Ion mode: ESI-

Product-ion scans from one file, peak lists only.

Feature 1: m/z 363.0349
**ABUNDANT (> 33 %)** 217.050, 206.031, 189.021, 174.033, 162.033, 159.050, 135.050, 117.041
**LESS ABUNDANT (8–33 %)** 165.022, 161.074, 161.027, 149.026, 147.016, 135.011, 133.032

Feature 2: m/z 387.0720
**ABUNDANT (> 33 %)** 173.033, 152.014, 145.025
**LESS ABUNDANT (8–33 %)** 213.063, 208.005, 198.038, 195.051, 182.017, 171.041, 129.037, 124.018, 101.027
**LOW ABUNDANCE (≤ 8 %)** 292.810, 237.062, 223.044, 209.030, 201.027, 194.045, 185.064, 183.053, 181.028, 180.012, 166.045, 157.034, 155.054, 153.026, 143.060, 142.044, 139.009, 137.024, 136.015, 111.010, 110.000, 108.025, 107.014, 101.043

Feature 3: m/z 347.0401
**ABUNDANT (> 33 %)** 153.024, 136.993
**LESS ABUNDANT (8–33 %)** 347.044, 181.020, 177.023, 141.023, 137.029, 135.010, 133.030, 111.011, 109.030, 107.016
**LOW ABUNDANCE (≤ 8 %)** 219.038, 209.016, 203.009, 191.043, 179.005, 175.043, 165.025, 163.045, 163.011, 161.027, 159.015, 151.046, 145.027, 139.049, 139.005, 131.054, 131.012, 125.025, 123.016, 121.031, 119.015, 117.035, 113.029, 105.037

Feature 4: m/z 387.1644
**ABUNDANT (> 33 %)** 208.006, 152.014, 124.018
**LESS ABUNDANT (8–33 %)** 182.023, 108.022
**LOW ABUNDANCE (≤ 8 %)** 292.818, 226.021, 181.016, 180.004, 165.999, 138.998, 136.987, 136.018, 113.026, 110.001, 107.999, 107.014, 101.023

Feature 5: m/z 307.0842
**ABUNDANT (> 33 %)** 292.816, 229.854, 123.082, 121.064, 109.066
**LESS ABUNDANT (8–33 %)** 292.827, 227.129, 219.050, 167.046, 163.039, 163.011, 153.022, 150.038, 149.098, 146.036, 129.883, 117.033, 111.043, 109.109, 105.032
**LOW ABUNDANCE (≤ 8 %)** 208.058, 195.043, 167.114, 167.029

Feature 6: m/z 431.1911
**ABUNDANT (> 33 %)** 153.095, 138.070
**LESS ABUNDANT (8–33 %)** 205.126, 173.025, 152.089, 145.033, 119.034, 113.023, 101.027
**LOW ABUNDANCE (≤ 8 %)** 366.100, 282.011, 269.046, 227.043, 225.059, 215.046, 203.038, 190.112, 189.095, 185.080, 184.937, 184.041, 171.039, 165.020, 163.116, 153.022, 136.054, 125.026, 123.084, 111.009

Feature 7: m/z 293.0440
**ABUNDANT (> 33 %)** 193.035
**LESS ABUNDANT (8–33 %)** 166.049, 138.053
**LOW ABUNDANCE (≤ 8 %)** 222.042, 165.042, 137.044

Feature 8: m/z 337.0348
**ABUNDANT (> 33 %)** 193.033, 145.031
**LESS ABUNDANT (8–33 %)** 337.039, 222.035, 173.027, 169.032, 166.046, 141.036, 138.049
**LOW ABUNDANCE (≤ 8 %)** 293.056, 292.821, 278.025, 265.049, 263.041, 250.031, 237.060, 236.048, 219.048, 208.059, 199.042, 197.027, 179.053, 153.036, 129.037, 125.043, 116.029, 113.040, 101.040

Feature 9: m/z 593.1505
**ABUNDANT (> 33 %)** 383.088, 353.077, 297.083
**LESS ABUNDANT (8–33 %)** 395.085, 365.075, 325.080, 323.067, 311.063, 296.073
**LOW ABUNDANCE (≤ 8 %)** 473.129, 413.097, 351.065, 337.084, 335.065, 324.068, 309.077, 307.069, 295.067, 283.065, 282.057, 233.050, 203.041, 191.036, 163.044, 161.023, 117.035

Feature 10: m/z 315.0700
**ABUNDANT (> 33 %)** 167.039, 165.030, 138.034, 137.028, 124.009
**LESS ABUNDANT (8–33 %)** 315.074, 195.037, 151.034, 137.118, 123.040, 123.005, 108.022

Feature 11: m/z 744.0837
**ABUNDANT (> 33 %)** 419.989
**LESS ABUNDANT (8–33 %)** 418.983, 390.987, 376.970, 181.018
**LOW ABUNDANCE (≤ 8 %)** 582.049, 401.980, 399.013, 398.005, 373.989, 348.974, 307.972, 295.967, 253.960, 238.968, 183.033

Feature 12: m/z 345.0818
**ABUNDANT (> 33 %)** 182.026
**LESS ABUNDANT (8–33 %)** 181.016, 165.993, 165.021, 153.019, 141.025, 139.006, 137.024, 111.009
**LOW ABUNDANCE (≤ 8 %)** 136.989, 123.010, 121.031, 110.003, 109.027

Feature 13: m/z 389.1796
**ABUNDANT (> 33 %)** 292.830, 292.816, 229.850, 182.008, 171.049, 153.028, 145.033, 113.022, 101.023
**LESS ABUNDANT (8–33 %)** 309.828, 230.088, 215.046, 187.044, 185.061, 181.054, 165.026, 159.052, 121.031, 119.045

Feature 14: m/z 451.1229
**ABUNDANT (> 33 %)** 229.055, 187.043, 173.028
**LESS ABUNDANT (8–33 %)** 289.075, 271.066, 253.058, 244.040, 241.056, 227.040, 215.037, 211.043, 201.058, 199.043, 186.036, 171.048, 167.053, 159.047, 145.031
**LOW ABUNDANCE (≤ 8 %)** 225.062, 223.042, 213.058, 212.049, 208.059, 197.065, 195.050, 185.064, 183.046, 173.065, 158.038, 157.068, 155.053, 129.037

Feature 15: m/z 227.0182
**ABUNDANT (> 33 %)** 107.012
**LESS ABUNDANT (8–33 %)** 209.017, 179.004, 137.026, 136.998, 111.010
**LOW ABUNDANCE (≤ 8 %)** 153.027, 135.015, 109.036

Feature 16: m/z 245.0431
**ABUNDANT (> 33 %)** 159.047, 145.029

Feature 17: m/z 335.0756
**ABUNDANT (> 33 %)** 159.047
**LESS ABUNDANT (8–33 %)** 187.043, 173.027, 171.047, 145.032
**LOW ABUNDANCE (≤ 8 %)** 199.044, 198.039, 186.038, 169.026, 158.036, 143.051, 129.037, 115.057, 101.037

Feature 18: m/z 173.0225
**ABUNDANT (> 33 %)** 145.025

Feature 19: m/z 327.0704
**ABUNDANT (> 33 %)** 167.041, 166.030, 151.005, 138.027, 137.023, 125.026
**LESS ABUNDANT (8–33 %)** 229.851, 191.040, 165.020, 163.040, 149.032, 124.016, 123.045, 123.010, 121.031, 119.051
**LOW ABUNDANCE (≤ 8 %)** 292.818, 209.053, 209.041, 194.026, 153.017, 145.039, 141.021, 111.012, 109.029, 108.021, 107.048, 107.021, 107.010, 105.036, 101.040

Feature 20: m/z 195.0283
**ABUNDANT (> 33 %)** 195.032
**LESS ABUNDANT (8–33 %)** 193.020
**LOW ABUNDANCE (≤ 8 %)** 164.100, 107.016, 105.036

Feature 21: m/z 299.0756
**ABUNDANT (> 33 %)** 137.027
**LESS ABUNDANT (8–33 %)** 167.037, 166.031, 165.027, 163.040, 151.007, 149.028, 125.024, 124.018, 123.045, 123.006, 121.029, 107.011
**LOW ABUNDANCE (≤ 8 %)** 292.817, 209.054, 191.035, 153.020, 138.033, 119.049, 111.007, 109.031, 105.034

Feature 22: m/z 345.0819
**ABUNDANT (> 33 %)** 182.024
**LESS ABUNDANT (8–33 %)** 181.017, 165.991, 153.022, 139.005, 137.025, 110.000
**LOW ABUNDANCE (≤ 8 %)** 165.022, 136.987, 123.008, 121.031, 108.021

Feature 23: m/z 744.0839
**ABUNDANT (> 33 %)** 419.989
**LESS ABUNDANT (8–33 %)** 581.034, 418.978, 399.003, 390.982, 181.022
**LOW ABUNDANCE (≤ 8 %)** 582.043, 420.248, 420.217, 419.191, 417.967, 398.002, 391.156, 377.968, 376.966, 360.964, 308.978, 296.971, 295.977, 280.981, 254.965, 253.969, 253.920, 182.029, 153.016

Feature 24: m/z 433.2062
**ABUNDANT (> 33 %)** 153.093, 138.070
**LESS ABUNDANT (8–33 %)** 300.991, 279.054, 272.925, 249.064, 199.224, 197.035, 186.038, 182.018, 175.061, 165.014, 113.111, 104.044, 101.028
**LOW ABUNDANCE (≤ 8 %)** 342.817, 283.075, 278.996, 266.921, 231.043, 229.848, 225.191, 217.103, 213.023, 199.008, 183.036, 181.137, 173.027, 169.033, 161.029, 153.024, 145.022, 137.110, 125.069, 125.020, 123.010

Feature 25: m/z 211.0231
**ABUNDANT (> 33 %)** 118.380, 105.035, 101.046

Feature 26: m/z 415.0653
**ABUNDANT (> 33 %)** 224.052, 223.040, 209.027, 195.046, 185.029, 181.029, 157.031, 153.022, 129.037, 124.021
**LESS ABUNDANT (8–33 %)** 252.062, 252.042, 237.022, 213.023, 212.015, 211.049, 193.039, 184.021, 171.048, 169.031, 165.033, 163.043, 156.024, 145.031, 141.034, 136.990, 131.013, 111.007, 107.017, 101.041
**LOW ABUNDANCE (≤ 8 %)** 268.050, 251.039, 207.057, 132.023, 128.025, 123.011

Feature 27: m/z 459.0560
**ABUNDANT (> 33 %)** 227.032, 195.035, 183.045, 173.029, 145.031, 115.004
**LESS ABUNDANT (8–33 %)** 243.033, 226.034, 223.041, 214.030, 213.053, 213.024, 211.042, 203.039, 201.028, 199.046, 197.023, 187.046, 186.036, 175.032, 171.044, 167.038, 159.051, 142.994, 141.027
**LOW ABUNDANCE (≤ 8 %)** 279.057, 239.036, 215.033, 185.056, 181.019, 169.026, 155.049, 153.027, 152.993, 129.034, 111.010

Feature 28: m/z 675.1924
**ABUNDANT (> 33 %)** 349.079, 333.086, 173.029
**LESS ABUNDANT (8–33 %)** 513.155, 350.088, 337.103, 332.076, 331.070, 315.074, 199.045
**LOW ABUNDANCE (≤ 8 %)** 512.142, 495.150, 348.077, 313.064, 287.079, 199.080, 187.049, 177.061, 163.041, 159.047, 150.042, 149.028

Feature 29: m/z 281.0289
**ABUNDANT (> 33 %)** 191.039, 104.026
**LESS ABUNDANT (8–33 %)** 281.030, 176.014, 163.042, 149.028, 137.029, 129.033, 121.032, 116.031, 108.016
**LOW ABUNDANCE (≤ 8 %)** 119.049, 107.014

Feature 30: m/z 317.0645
**ABUNDANT (> 33 %)** 173.026, 171.049, 159.047, 145.031, 101.042
**LESS ABUNDANT (8–33 %)** 183.046, 171.116, 155.048, 154.041, 153.038, 145.012, 143.054, 129.036, 127.057, 125.069, 116.029
**LOW ABUNDANCE (≤ 8 %)** 198.078, 182.045, 175.038, 160.172, 127.070, 115.061

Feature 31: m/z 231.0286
**ABUNDANT (> 33 %)** 116.028
**LESS ABUNDANT (8–33 %)** 187.044, 145.026, 142.043, 117.031, 116.087, 116.040, 115.073, 115.022, 101.039

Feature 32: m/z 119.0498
**ABUNDANT (> 33 %)** 119.052
**LOW ABUNDANCE (≤ 8 %)** 117.036

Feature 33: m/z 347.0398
**ABUNDANT (> 33 %)** 206.026, 203.012, 191.043, 179.041, 177.029, 175.011, 163.007, 149.030, 141.024, 137.027, 135.014, 133.040, 131.019, 121.038
**LESS ABUNDANT (8–33 %)** 219.036, 215.038, 202.993, 201.026, 189.999, 173.032, 167.038, 163.045, 161.023, 159.017, 148.024, 145.028, 131.055, 129.039, 119.052, 119.014, 117.037, 113.026, 109.035, 107.015, 105.039, 103.021

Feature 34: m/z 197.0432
**ABUNDANT (> 33 %)** 124.019
**LESS ABUNDANT (8–33 %)** 169.016
**LOW ABUNDANCE (≤ 8 %)** 170.035, 170.023, 125.093, 124.043, 123.009, 106.006, 102.036

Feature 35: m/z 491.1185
**ABUNDANT (> 33 %)** 285.047, 245.052, 217.055
**LESS ABUNDANT (8–33 %)** 244.042, 151.006, 123.010
**LOW ABUNDANCE (≤ 8 %)** 329.081, 286.051, 267.042, 263.042, 239.043, 235.025, 229.050, 223.046, 215.037, 195.053, 193.018, 188.055, 187.034, 181.016, 173.021, 167.001, 153.024, 147.051, 145.029, 141.022, 139.001, 119.051

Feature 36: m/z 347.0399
**ABUNDANT (> 33 %)** 231.042, 219.037, 214.999, 191.038, 189.025, 175.005, 173.027, 163.039, 161.025, 147.010, 145.034, 133.029, 131.014, 117.037, 107.012
**LESS ABUNDANT (8–33 %)** 243.001, 231.028, 217.020, 214.031, 203.034, 201.031, 187.044, 186.038, 175.042, 159.047, 159.008, 157.031, 151.042, 147.045, 135.047, 135.009, 129.038, 121.030, 119.050, 105.034, 103.021

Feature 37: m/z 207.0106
**ABUNDANT (> 33 %)** 143.054, 115.053
**LESS ABUNDANT (8–33 %)** 115.216

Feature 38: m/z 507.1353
**ABUNDANT (> 33 %)** 183.033, 181.018
**LESS ABUNDANT (8–33 %)** 153.022
**LOW ABUNDANCE (≤ 8 %)** 345.091, 165.022, 137.025

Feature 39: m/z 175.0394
**ABUNDANT (> 33 %)** 145.035, 101.044
**LESS ABUNDANT (8–33 %)** 173.027
**LOW ABUNDANCE (≤ 8 %)** 147.061, 145.060, 145.002

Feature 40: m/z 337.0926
**ABUNDANT (> 33 %)** 174.035
**LESS ABUNDANT (8–33 %)** 173.028
**LOW ABUNDANCE (≤ 8 %)** 145.032, 129.036, 101.040
